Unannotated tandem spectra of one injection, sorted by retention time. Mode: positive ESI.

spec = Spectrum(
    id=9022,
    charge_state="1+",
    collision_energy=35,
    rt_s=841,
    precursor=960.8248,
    mz_values=np.array([119.8794, 125.0647, 140.1126, 151.1412, 172.8094, 172.8497, 220.7701, 276.8105, 299.2263, 303.7885, 316.2384, 365.8696, 432.5294, 509.8462, 603.5334, 615.5011, 661.6146, 677.1598, 943.9567]),
    intensity_values=np.array([27, 33, 39, 35, 42, 39, 42, 49, 45, 44, 50, 46, 56, 45, 56, 61, 100, 46, 52])
)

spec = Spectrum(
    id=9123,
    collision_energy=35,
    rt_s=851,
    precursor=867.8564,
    mz_values=np.array([195.0588, 203.0262, 206.2106, 265.1261, 466.7738, 601.0228, 863.6129]),
    intensity_values=np.array([71, 68, 64, 65, 83, 75, 100])
)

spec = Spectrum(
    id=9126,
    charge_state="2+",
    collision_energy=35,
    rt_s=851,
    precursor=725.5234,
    mz_values=np.array([133.0861, 134.0894, 161.5257, 173.4550, 173.4645, 174.0071, 177.1124, 208.9835, 233.0118, 283.1753, 354.2221]),
    intensity_values=np.array([83, 20, 12, 92, 100, 13, 46, 14, 16, 17, 16])
)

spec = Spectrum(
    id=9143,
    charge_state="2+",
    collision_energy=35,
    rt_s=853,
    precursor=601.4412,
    mz_values=np.array([123.7768, 130.0320, 133.0861, 134.0892, 142.4608, 144.6092, 147.1002, 161.5327, 173.4602, 177.1130, 177.8536, 190.6909, 191.6936, 207.2513, 215.4519, 353.1297, 473.3299, 515.1815, 551.2590, 682.9175, 687.1469, 691.7239, 715.1639, 742.4561, 763.4194, 847.8175, 898.2687, 1054.0114]),
    intensity_values=np.array([4, 5, 25, 6, 5, 5, 5, 5, 100, 11, 5, 6, 6, 6, 5, 6, 7, 6, 7, 7, 7, 6, 7, 8, 8, 8, 9, 7])
)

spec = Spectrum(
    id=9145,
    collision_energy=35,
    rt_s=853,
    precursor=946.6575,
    mz_values=np.array([95.0854, 122.9433, 128.8896, 133.0863, 134.8624, 143.9872, 158.8353, 208.1987, 264.1668, 280.8643, 286.9474, 357.6770, 369.9022, 422.2434, 434.3063, 541.8822]),
    intensity_values=np.array([47, 55, 56, 100, 53, 54, 63, 82, 65, 71, 67, 76, 70, 72, 67, 75])
)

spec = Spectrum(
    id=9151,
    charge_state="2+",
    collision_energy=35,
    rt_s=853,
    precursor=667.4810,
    mz_values=np.array([118.4194, 126.0177, 128.3094, 133.0860, 134.0895, 136.3853, 136.7696, 147.3436, 147.3535, 147.3640, 147.3735, 147.3830, 147.4460, 147.5210, 162.1599, 173.4539, 173.4629, 177.1124, 183.8015, 198.7813, 239.6401, 244.1591, 249.0889, 257.8979, 311.2952, 838.8517, 874.1885, 918.8804]),
    intensity_values=np.array([10, 12, 12, 65, 15, 15, 13, 24, 51, 48, 27, 13, 14, 13, 14, 25, 100, 31, 13, 19, 18, 17, 16, 18, 17, 18, 20, 24])
)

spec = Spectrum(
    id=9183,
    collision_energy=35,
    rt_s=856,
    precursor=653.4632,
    mz_values=np.array([89.0598, 106.1216, 164.1884, 206.2374, 247.0546, 259.1699, 304.9709, 489.2844, 494.2162, 498.8041, 507.5527, 535.3531, 559.5773]),
    intensity_values=np.array([63, 51, 52, 44, 51, 100, 47, 47, 62, 52, 51, 49, 58])
)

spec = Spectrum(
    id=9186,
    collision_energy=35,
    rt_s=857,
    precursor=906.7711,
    mz_values=np.array([95.0857, 142.0629, 160.1632, 167.1046, 176.8051, 185.0212, 232.9656, 300.9553, 375.8709, 488.7866, 513.5975, 573.4895, 577.5225, 589.4810, 605.5493, 607.5006, 615.4993, 693.9662, 729.9606, 906.7629]),
    intensity_values=np.array([28, 24, 31, 29, 29, 34, 33, 40, 35, 36, 38, 54, 100, 74, 60, 40, 45, 41, 38, 95])
)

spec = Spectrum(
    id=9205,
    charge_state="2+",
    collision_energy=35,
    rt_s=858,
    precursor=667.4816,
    mz_values=np.array([127.7243, 133.0860, 139.9121, 147.3155, 147.3247, 147.3351, 147.3442, 147.3538, 147.3633, 147.3734, 147.3820, 173.4599, 177.1125, 211.2900, 214.8255, 239.6672, 311.2951, 381.6227, 1142.8265, 1236.3141]),
    intensity_values=np.array([9, 50, 10, 10, 10, 15, 15, 35, 27, 17, 17, 100, 20, 13, 12, 11, 13, 14, 15, 15])
)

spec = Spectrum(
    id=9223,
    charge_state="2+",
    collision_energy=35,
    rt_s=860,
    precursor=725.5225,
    mz_values=np.array([133.0860, 134.6399, 146.4211, 171.9337, 172.9641, 173.4596, 177.1124, 188.2601, 198.5897, 199.1252, 208.6888, 246.0240, 246.9373, 252.1188, 341.3417, 389.5292, 433.1882, 725.5190, 790.8396, 833.9444, 1065.6987, 1385.2471, 1398.2427]),
    intensity_values=np.array([53, 7, 5, 6, 5, 100, 23, 6, 7, 11, 6, 7, 7, 7, 13, 6, 8, 7, 7, 7, 7, 9, 7])
)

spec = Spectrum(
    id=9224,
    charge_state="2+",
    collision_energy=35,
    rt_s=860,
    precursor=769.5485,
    mz_values=np.array([133.0861, 133.3546, 134.5785, 136.0652, 173.4615, 177.1126, 179.0766, 212.7217, 221.1394, 268.8255, 283.4503, 286.1458, 296.9778, 309.1923, 381.4517, 458.1990, 507.2409, 544.3151, 843.4854, 844.1364, 1344.7567]),
    intensity_values=np.array([57, 5, 5, 5, 100, 28, 7, 8, 18, 7, 8, 7, 7, 10, 7, 8, 7, 8, 9, 9, 9])
)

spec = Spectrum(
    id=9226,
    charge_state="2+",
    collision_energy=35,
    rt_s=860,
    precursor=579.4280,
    mz_values=np.array([111.0596, 117.0911, 118.3067, 122.3454, 133.0862, 173.4583, 177.1126, 199.1265, 221.1385, 283.1763, 294.0801, 309.1922, 311.0447, 313.3087, 314.0141, 332.4890, 337.4103, 338.0158, 356.2670, 379.2277, 671.2751]),
    intensity_values=np.array([5, 15, 6, 6, 88, 100, 46, 11, 27, 10, 9, 12, 9, 9, 10, 9, 10, 9, 9, 11, 11])
)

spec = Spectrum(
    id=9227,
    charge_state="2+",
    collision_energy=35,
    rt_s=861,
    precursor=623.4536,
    mz_values=np.array([115.0688, 120.1256, 133.0861, 144.9606, 150.4184, 173.4603, 177.1126, 197.5206, 221.1380, 229.5048, 243.6527, 277.0157, 309.1573, 310.0252, 323.5285, 375.8275, 377.9697, 583.0910, 678.3795]),
    intensity_values=np.array([4, 4, 27, 4, 6, 100, 11, 5, 8, 7, 6, 7, 6, 6, 6, 7, 6, 6, 7])
)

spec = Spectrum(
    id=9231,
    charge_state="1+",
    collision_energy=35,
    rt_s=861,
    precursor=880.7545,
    mz_values=np.array([95.0856, 99.8722, 110.0597, 133.0864, 140.0218, 276.7508, 303.6971, 327.2928, 504.6018, 580.5355]),
    intensity_values=np.array([68, 36, 46, 77, 52, 64, 60, 74, 65, 100])
)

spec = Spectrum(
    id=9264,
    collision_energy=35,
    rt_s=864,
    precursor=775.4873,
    mz_values=np.array([89.0598, 111.0918, 115.9273, 133.0861, 224.1838, 225.0638, 225.0774, 238.8330, 342.2621, 481.8746]),
    intensity_values=np.array([66, 100, 33, 40, 41, 43, 42, 40, 50, 50])
)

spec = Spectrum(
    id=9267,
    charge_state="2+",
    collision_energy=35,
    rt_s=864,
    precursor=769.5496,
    mz_values=np.array([131.0704, 133.0860, 142.1659, 163.1645, 173.4531, 173.4624, 175.0968, 177.1124, 199.1256, 207.6395, 210.9165, 221.1389, 283.1737, 341.3407, 385.3700, 578.2947, 761.5366, 929.9650, 987.4933, 1004.6116, 1025.3105, 1048.6477, 1081.8126, 1213.8766, 1256.8947, 1344.9592, 1366.4854, 1477.4246]),
    intensity_values=np.array([6, 87, 7, 7, 15, 100, 7, 39, 7, 8, 7, 22, 8, 10, 7, 9, 14, 8, 7, 10, 7, 15, 11, 9, 10, 10, 8, 9])
)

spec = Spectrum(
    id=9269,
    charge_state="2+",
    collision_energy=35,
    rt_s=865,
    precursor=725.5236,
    mz_values=np.array([131.0703, 133.0861, 147.3463, 147.3563, 147.3667, 147.3772, 173.4601, 175.0971, 177.1124, 199.1253, 207.6386, 221.1389, 284.4273, 309.1922, 341.3425, 348.8612, 353.2176, 387.6588, 397.2462, 455.3480, 643.4394, 717.5135, 721.9197, 725.5255, 768.5423, 916.5671, 1124.8235, 1125.8369]),
    intensity_values=np.array([7, 100, 11, 21, 15, 8, 52, 8, 53, 9, 8, 22, 7, 10, 13, 7, 9, 8, 9, 7, 9, 12, 9, 10, 7, 12, 16, 12])
)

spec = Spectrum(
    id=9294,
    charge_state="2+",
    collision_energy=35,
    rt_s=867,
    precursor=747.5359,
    mz_values=np.array([129.0068, 131.0714, 133.0861, 134.0892, 142.8723, 147.0268, 152.5688, 161.1175, 173.4556, 173.4651, 177.1125, 184.0738, 195.8748, 203.9885, 221.1400, 229.6527, 265.2540, 293.7272, 307.3586, 335.8841, 528.6622, 644.2137, 650.6877, 731.5377, 749.0424, 1034.6702, 1121.4757]),
    intensity_values=np.array([9, 9, 100, 17, 11, 11, 10, 11, 77, 53, 40, 14, 11, 13, 17, 13, 12, 12, 12, 12, 13, 16, 16, 18, 27, 16, 14])
)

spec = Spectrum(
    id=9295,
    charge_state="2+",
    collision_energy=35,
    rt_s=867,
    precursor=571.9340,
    mz_values=np.array([117.0911, 132.6419, 133.0861, 134.0894, 146.3726, 173.4545, 173.4640, 177.1124, 178.1160, 186.1842, 195.1232, 199.1263, 221.1391, 222.1425, 235.2987, 283.1757, 284.1799, 327.2028, 353.2202, 371.2293, 372.2335, 373.2350, 392.0188, 555.4371, 647.7255, 822.4917, 955.4155, 1002.1523]),
    intensity_values=np.array([9, 7, 100, 22, 7, 43, 73, 37, 19, 7, 7, 8, 17, 9, 8, 15, 8, 10, 12, 46, 21, 46, 9, 32, 11, 9, 7, 9])
)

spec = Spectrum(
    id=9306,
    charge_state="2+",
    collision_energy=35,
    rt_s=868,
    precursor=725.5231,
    mz_values=np.array([133.0861, 134.0893, 166.2269, 173.4542, 173.4638, 177.1125, 178.1157, 181.8543, 199.1254, 206.9121, 215.9960, 221.1391, 221.6406, 232.2498, 268.0277, 320.2346, 329.6267, 338.3157, 341.3431, 453.3593, 516.5503, 577.5195, 717.5118, 828.5141, 961.5996, 1125.8352, 1169.8451, 1196.4219]),
    intensity_values=np.array([100, 9, 7, 38, 81, 31, 8, 7, 13, 7, 8, 21, 11, 7, 8, 8, 8, 7, 10, 10, 10, 10, 8, 8, 13, 15, 10, 8])
)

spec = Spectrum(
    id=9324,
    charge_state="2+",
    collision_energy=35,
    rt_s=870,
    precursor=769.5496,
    mz_values=np.array([133.0860, 147.0898, 154.7465, 161.1176, 169.0972, 173.4541, 173.4637, 177.1125, 181.6307, 186.5038, 187.1449, 195.8864, 221.1391, 225.3268, 231.5212, 243.1527, 308.6035, 341.3419, 385.3692, 451.5611, 560.1628, 690.4614, 788.3194, 849.2455, 952.9456, 1048.6262, 1049.6605, 1212.8755]),
    intensity_values=np.array([99, 9, 9, 10, 8, 48, 100, 52, 8, 9, 8, 8, 28, 9, 10, 11, 10, 19, 13, 10, 10, 11, 11, 11, 11, 11, 13, 16])
)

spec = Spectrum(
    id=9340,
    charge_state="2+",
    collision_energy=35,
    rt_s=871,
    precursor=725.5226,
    mz_values=np.array([133.0860, 134.0897, 143.3494, 149.4635, 161.1172, 163.9283, 173.4607, 175.0964, 177.1124, 199.1256, 221.1388, 318.8718, 341.3413, 385.3697, 397.2441, 616.1443, 705.1968, 717.0087, 717.5090, 725.5194, 763.5260, 872.5407, 907.4058, 916.5735, 961.6055, 980.8958, 992.7429, 1036.7727]),
    intensity_values=np.array([100, 7, 6, 5, 8, 6, 94, 7, 42, 17, 32, 7, 11, 13, 10, 7, 7, 15, 18, 17, 8, 7, 7, 8, 8, 7, 7, 7])
)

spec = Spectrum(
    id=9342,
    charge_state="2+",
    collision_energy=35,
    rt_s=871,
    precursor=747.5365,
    mz_values=np.array([131.0702, 133.0860, 134.0890, 139.5690, 166.1832, 171.7609, 173.4567, 173.4662, 177.1126, 181.3359, 181.9109, 193.1732, 194.5924, 197.9663, 198.6848, 355.7906, 415.1828, 461.5626, 745.9193, 856.5354, 1169.8494]),
    intensity_values=np.array([6, 42, 7, 6, 7, 7, 100, 31, 10, 7, 7, 7, 8, 10, 6, 8, 8, 11, 9, 9, 14])
)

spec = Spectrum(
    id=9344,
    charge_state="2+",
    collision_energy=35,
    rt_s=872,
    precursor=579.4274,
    mz_values=np.array([107.8879, 115.9767, 133.0860, 140.3727, 147.3368, 147.3464, 147.3552, 147.3660, 147.3756, 147.3848, 151.8431, 173.4626, 177.1123, 188.9713, 207.8161, 219.4054, 221.1395, 227.2290, 228.9325, 243.1526, 263.2496, 294.1709, 310.3183, 338.7042, 450.2757, 568.9746, 1002.4530]),
    intensity_values=np.array([10, 13, 100, 11, 21, 26, 51, 31, 19, 14, 14, 95, 54, 14, 16, 16, 28, 16, 19, 15, 16, 15, 15, 18, 22, 19, 20])
)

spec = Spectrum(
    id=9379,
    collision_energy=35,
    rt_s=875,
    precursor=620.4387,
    mz_values=np.array([77.0029, 89.0598, 128.0520, 133.0861, 139.0668, 215.0010, 227.2008, 233.1894, 277.2175, 603.4131, 620.4416]),
    intensity_values=np.array([16, 53, 17, 48, 17, 16, 34, 24, 20, 32, 100])
)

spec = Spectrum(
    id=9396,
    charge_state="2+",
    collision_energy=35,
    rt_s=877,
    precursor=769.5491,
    mz_values=np.array([131.0705, 133.0861, 167.7395, 173.4583, 175.0967, 177.1125, 199.1255, 201.1130, 221.1389, 222.3314, 228.6051, 229.6525, 234.2066, 243.1510, 255.2910, 304.8852, 337.3030, 341.3427, 361.9295, 385.3692, 468.3795, 475.8063, 725.5878, 761.0370, 769.5467, 1004.6166, 1124.8276, 1174.3372]),
    intensity_values=np.array([10, 100, 6, 88, 8, 48, 16, 7, 29, 6, 6, 7, 6, 7, 6, 6, 6, 21, 7, 10, 7, 6, 7, 11, 18, 9, 11, 7])
)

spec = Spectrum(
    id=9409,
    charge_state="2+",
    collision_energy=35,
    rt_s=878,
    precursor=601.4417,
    mz_values=np.array([130.7153, 133.0861, 134.0899, 138.1444, 147.9268, 165.6746, 173.4531, 173.4626, 177.1123, 190.7096, 224.9240, 343.3010, 364.5733, 417.2612, 435.9186, 591.5012, 1141.1793]),
    intensity_values=np.array([4, 23, 7, 4, 5, 5, 20, 100, 15, 6, 6, 6, 6, 9, 8, 7, 7])
)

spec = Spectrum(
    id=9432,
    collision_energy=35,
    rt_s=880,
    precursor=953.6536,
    mz_values=np.array([100.0356, 100.9718, 101.9143, 112.0894, 119.1225, 121.1348, 133.0859, 248.7957, 469.7910, 706.6065, 746.3864]),
    intensity_values=np.array([50, 53, 52, 71, 60, 61, 85, 86, 91, 90, 100])
)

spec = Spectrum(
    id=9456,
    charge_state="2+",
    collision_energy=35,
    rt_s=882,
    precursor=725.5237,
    mz_values=np.array([133.0862, 134.0897, 167.6195, 173.4570, 173.4665, 177.1127, 183.0612, 186.0406, 221.1393, 239.2220, 352.4910, 389.7059, 750.4404, 900.5459, 924.6846, 950.9869, 1051.6041, 1144.2174]),
    intensity_values=np.array([64, 10, 7, 100, 26, 31, 7, 7, 11, 7, 8, 7, 7, 8, 9, 8, 8, 10])
)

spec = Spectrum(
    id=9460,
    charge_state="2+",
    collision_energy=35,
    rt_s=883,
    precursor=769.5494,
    mz_values=np.array([133.0861, 133.4275, 144.8453, 146.8976, 154.5728, 163.3047, 173.4616, 177.1127, 194.4993, 198.5341, 201.1094, 216.7378, 221.1393, 278.9205, 341.3436, 504.9009, 611.5051, 659.0840, 769.5436, 788.2216, 1048.6471, 1212.8647, 1403.7825, 1450.0801]),
    intensity_values=np.array([35, 5, 5, 5, 6, 6, 100, 17, 6, 6, 9, 6, 8, 6, 7, 6, 7, 7, 9, 7, 7, 7, 7, 7])
)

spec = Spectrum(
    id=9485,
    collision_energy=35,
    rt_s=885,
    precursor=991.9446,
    mz_values=np.array([104.0493, 105.0073, 228.2880, 295.9313, 400.6743, 477.5278, 689.6452, 691.6552, 692.6565, 832.6246]),
    intensity_values=np.array([26, 27, 43, 46, 44, 44, 50, 100, 94, 57])
)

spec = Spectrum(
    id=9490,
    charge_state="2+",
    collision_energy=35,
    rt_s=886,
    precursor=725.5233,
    mz_values=np.array([131.0702, 133.0860, 173.4535, 173.4629, 177.1124, 199.1255, 221.1390, 239.1480, 243.1521, 288.4078, 309.1909, 341.3427, 353.2173, 385.3687, 590.8667, 717.0083, 717.5068, 725.5214, 828.5275, 872.5381, 916.5683, 960.5928, 1004.6202, 1048.6454, 1080.7854, 1124.8234, 1168.8439, 1256.9094]),
    intensity_values=np.array([8, 100, 15, 57, 40, 12, 27, 6, 7, 6, 7, 12, 7, 13, 8, 7, 8, 15, 6, 14, 10, 7, 10, 10, 9, 6, 7, 7])
)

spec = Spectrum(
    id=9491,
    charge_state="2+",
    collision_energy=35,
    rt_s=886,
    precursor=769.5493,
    mz_values=np.array([131.0705, 133.0861, 173.4604, 175.0973, 177.1124, 199.1258, 221.1388, 239.1488, 271.8324, 283.1753, 286.6799, 288.5861, 295.6918, 309.1920, 323.6122, 341.3433, 385.3697, 397.2444, 404.7661, 609.5051, 635.3953, 769.5408, 1004.6172, 1012.0827, 1061.1022, 1168.8478, 1300.2964, 1477.3064]),
    intensity_values=np.array([10, 100, 97, 8, 46, 17, 32, 7, 8, 8, 7, 8, 7, 12, 9, 15, 12, 10, 7, 7, 10, 11, 8, 7, 7, 8, 9, 8])
)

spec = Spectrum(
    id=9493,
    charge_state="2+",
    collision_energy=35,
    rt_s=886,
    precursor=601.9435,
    mz_values=np.array([111.1172, 113.8519, 117.0915, 125.0005, 126.5209, 133.0861, 134.0897, 137.7672, 149.3400, 173.4542, 173.4638, 177.1125, 199.1262, 221.1384, 251.0975, 265.1649, 270.2872, 283.1765, 309.1921, 313.3108, 416.2602, 417.2629, 457.4288, 544.8461, 877.6722, 965.7204, 1055.8378]),
    intensity_values=np.array([7, 5, 9, 5, 6, 100, 15, 6, 6, 33, 73, 51, 15, 16, 7, 8, 7, 9, 10, 11, 10, 17, 10, 8, 12, 14, 9])
)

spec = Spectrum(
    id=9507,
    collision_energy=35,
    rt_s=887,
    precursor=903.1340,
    mz_values=np.array([95.0855, 97.1012, 109.1012, 121.1012, 135.1169, 149.1326, 247.2423, 265.2532, 339.2906, 601.5211, 602.5238, 603.5360, 604.5390, 605.5498]),
    intensity_values=np.array([7, 3, 3, 5, 4, 2, 2, 6, 4, 6, 4, 100, 5, 7])
)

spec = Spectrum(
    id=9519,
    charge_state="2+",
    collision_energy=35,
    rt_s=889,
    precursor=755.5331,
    mz_values=np.array([133.0861, 160.1502, 173.4576, 173.4670, 177.1125, 196.4767, 249.0273, 354.7885, 456.3976, 487.7652, 502.1586, 576.5616, 979.7977, 1079.7694]),
    intensity_values=np.array([28, 8, 100, 14, 12, 9, 9, 8, 8, 9, 9, 9, 11, 10])
)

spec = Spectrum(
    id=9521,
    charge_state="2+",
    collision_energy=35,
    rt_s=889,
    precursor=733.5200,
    mz_values=np.array([133.0861, 134.0898, 136.2329, 148.3758, 149.9950, 150.1921, 173.4555, 173.4651, 175.7576, 177.1123, 183.2196, 221.1391, 377.7321, 573.2567, 699.6925, 762.4929, 970.0388, 1006.0213, 1186.8608]),
    intensity_values=np.array([55, 11, 8, 9, 9, 9, 100, 87, 10, 23, 10, 18, 12, 12, 13, 14, 13, 13, 15])
)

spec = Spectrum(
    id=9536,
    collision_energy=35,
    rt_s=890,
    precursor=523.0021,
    mz_values=np.array([89.0599, 102.0675, 110.1411, 110.8537, 115.0072, 133.0863, 152.8868, 188.1090, 202.1324, 207.2332, 340.8381, 493.7656]),
    intensity_values=np.array([100, 39, 44, 36, 44, 90, 46, 42, 45, 40, 42, 48])
)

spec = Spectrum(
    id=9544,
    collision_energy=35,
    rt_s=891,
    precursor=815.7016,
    mz_values=np.array([89.0597, 117.1530, 125.0001, 133.0865, 136.1007, 172.8591, 184.0739, 224.7883, 227.8485, 235.0233, 238.7276, 278.0580, 376.8302, 628.7871, 771.3596, 815.7075]),
    intensity_values=np.array([3, 2, 5, 2, 2, 2, 100, 2, 3, 2, 2, 2, 2, 3, 3, 6])
)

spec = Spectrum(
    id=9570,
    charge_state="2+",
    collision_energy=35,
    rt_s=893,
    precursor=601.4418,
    mz_values=np.array([133.0861, 134.0893, 146.4149, 147.3312, 147.3412, 147.3498, 147.3606, 147.3701, 147.3789, 147.4153, 161.5198, 173.4584, 174.1045, 177.1127, 182.6191, 203.7417, 248.3982, 308.5131, 364.6422, 365.0780, 365.8195, 414.7825, 417.2621, 439.7653, 478.3288, 586.9312, 837.6514, 1180.7350]),
    intensity_values=np.array([63, 12, 12, 12, 15, 22, 45, 26, 15, 11, 12, 100, 11, 39, 11, 13, 12, 14, 15, 13, 14, 12, 16, 14, 16, 16, 14, 15])
)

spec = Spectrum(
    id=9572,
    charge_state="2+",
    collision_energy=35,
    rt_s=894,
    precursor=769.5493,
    mz_values=np.array([131.0704, 133.0860, 134.0894, 173.4606, 175.0970, 177.1124, 199.1255, 221.1390, 229.6519, 251.6650, 283.1759, 297.3155, 309.1905, 341.3419, 353.2191, 397.2425, 518.6068, 761.0359, 761.5361, 872.5370, 960.5909, 1049.6548, 1137.6943, 1169.8646, 1212.8806, 1299.6099, 1300.9244, 1344.9540]),
    intensity_values=np.array([8, 100, 8, 98, 10, 53, 12, 27, 12, 11, 12, 8, 9, 16, 10, 8, 7, 13, 9, 7, 8, 7, 12, 8, 8, 8, 10, 14])
)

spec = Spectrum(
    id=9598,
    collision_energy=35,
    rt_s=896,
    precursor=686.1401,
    mz_values=np.array([87.0443, 89.0598, 133.0860, 217.1534, 252.7605, 268.2182, 278.8388, 440.5149, 468.2488]),
    intensity_values=np.array([45, 100, 94, 35, 28, 31, 26, 28, 35])
)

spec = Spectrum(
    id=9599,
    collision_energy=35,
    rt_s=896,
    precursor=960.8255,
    mz_values=np.array([106.9519, 114.0861, 163.9662, 169.9632, 179.8308, 182.9176, 264.9228, 530.1998]),
    intensity_values=np.array([60, 58, 77, 73, 78, 75, 84, 100])
)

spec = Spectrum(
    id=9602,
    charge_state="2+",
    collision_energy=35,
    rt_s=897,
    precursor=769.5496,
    mz_values=np.array([133.0861, 134.0894, 173.4570, 173.4665, 177.1125, 199.1255, 221.1388, 229.6521, 243.1517, 265.1657, 268.2666, 283.1758, 304.6844, 309.1903, 327.2014, 341.3437, 343.8929, 385.3680, 517.7213, 761.5364, 769.5468, 916.5735, 938.7627, 1048.6516, 1076.4590, 1124.8197, 1125.8198, 1180.7181]),
    intensity_values=np.array([100, 10, 92, 25, 57, 14, 33, 10, 8, 8, 8, 14, 8, 13, 10, 10, 8, 11, 9, 13, 23, 8, 8, 12, 9, 10, 12, 9])
)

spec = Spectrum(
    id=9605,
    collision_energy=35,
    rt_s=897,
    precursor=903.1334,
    mz_values=np.array([93.0699, 95.0855, 121.1012, 133.0860, 135.1170, 265.2531, 339.2901, 575.5040, 601.5216, 602.5234, 603.5360, 604.5408, 605.5495]),
    intensity_values=np.array([2, 4, 2, 2, 2, 3, 3, 2, 6, 4, 100, 6, 9])
)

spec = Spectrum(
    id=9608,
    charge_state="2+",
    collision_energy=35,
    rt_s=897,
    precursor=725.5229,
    mz_values=np.array([127.3304, 133.0861, 133.7540, 134.0895, 139.1499, 142.1330, 147.1691, 156.5527, 162.9682, 173.4613, 177.1126, 195.7761, 199.6278, 221.1388, 249.7186, 256.7421, 308.9325, 341.3426, 377.4437, 378.3721, 443.2712, 453.3595, 577.5211, 718.0152, 727.0308, 727.6951, 1147.7322, 1426.3787]),
    intensity_values=np.array([4, 50, 4, 8, 5, 5, 6, 6, 6, 100, 34, 6, 8, 11, 6, 6, 6, 7, 7, 7, 7, 14, 12, 9, 13, 8, 7, 8])
)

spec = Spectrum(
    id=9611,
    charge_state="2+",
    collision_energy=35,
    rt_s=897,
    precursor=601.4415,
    mz_values=np.array([113.4669, 114.5042, 114.8140, 114.8183, 118.0928, 123.7940, 127.6386, 128.1586, 129.4988, 133.0861, 134.0892, 145.1200, 171.6783, 173.4542, 173.4637, 177.1120, 178.1159, 224.5568, 297.4699, 380.5221, 405.5834, 416.2600, 417.2640, 839.7481]),
    intensity_values=np.array([6, 5, 6, 7, 6, 7, 7, 7, 6, 48, 8, 6, 8, 43, 100, 9, 9, 8, 9, 9, 9, 11, 13, 10])
)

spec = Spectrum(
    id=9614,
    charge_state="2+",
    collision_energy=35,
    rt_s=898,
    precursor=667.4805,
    mz_values=np.array([118.1485, 122.7249, 133.0861, 144.9495, 145.6110, 163.9830, 173.4550, 173.4647, 177.1124, 199.1252, 221.1386, 262.7069, 267.5973, 283.1764, 293.2715, 309.1909, 313.3114, 457.5111, 462.1610, 521.7988, 828.5146, 1053.7782]),
    intensity_values=np.array([5, 6, 100, 6, 6, 7, 55, 57, 36, 13, 22, 6, 7, 12, 7, 8, 9, 9, 7, 8, 10, 10])
)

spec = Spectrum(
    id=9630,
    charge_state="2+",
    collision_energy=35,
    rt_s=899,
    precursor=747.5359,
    mz_values=np.array([133.0860, 142.5503, 148.6509, 157.8682, 173.4624, 177.0517, 177.1128, 182.8657, 190.9666, 220.7274, 246.5355, 281.1490, 634.4200, 834.4625]),
    intensity_values=np.array([45, 9, 7, 8, 100, 8, 15, 8, 7, 10, 8, 10, 10, 10])
)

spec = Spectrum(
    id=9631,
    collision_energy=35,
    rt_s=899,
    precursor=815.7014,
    mz_values=np.array([87.0441, 89.0598, 125.0001, 133.0861, 184.0738, 246.8353, 310.9610, 449.8069, 612.9013, 809.2803, 815.7047]),
    intensity_values=np.array([2, 4, 8, 5, 100, 2, 2, 2, 2, 3, 4])
)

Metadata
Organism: Homo sapiens
Mass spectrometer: Obitrap ID-X Tribrid
Material: tibial bone
Clinical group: deceased body donor
Time: 2-10 days (fresh, pre-placement)
Method: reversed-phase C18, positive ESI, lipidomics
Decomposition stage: Fresh
Title: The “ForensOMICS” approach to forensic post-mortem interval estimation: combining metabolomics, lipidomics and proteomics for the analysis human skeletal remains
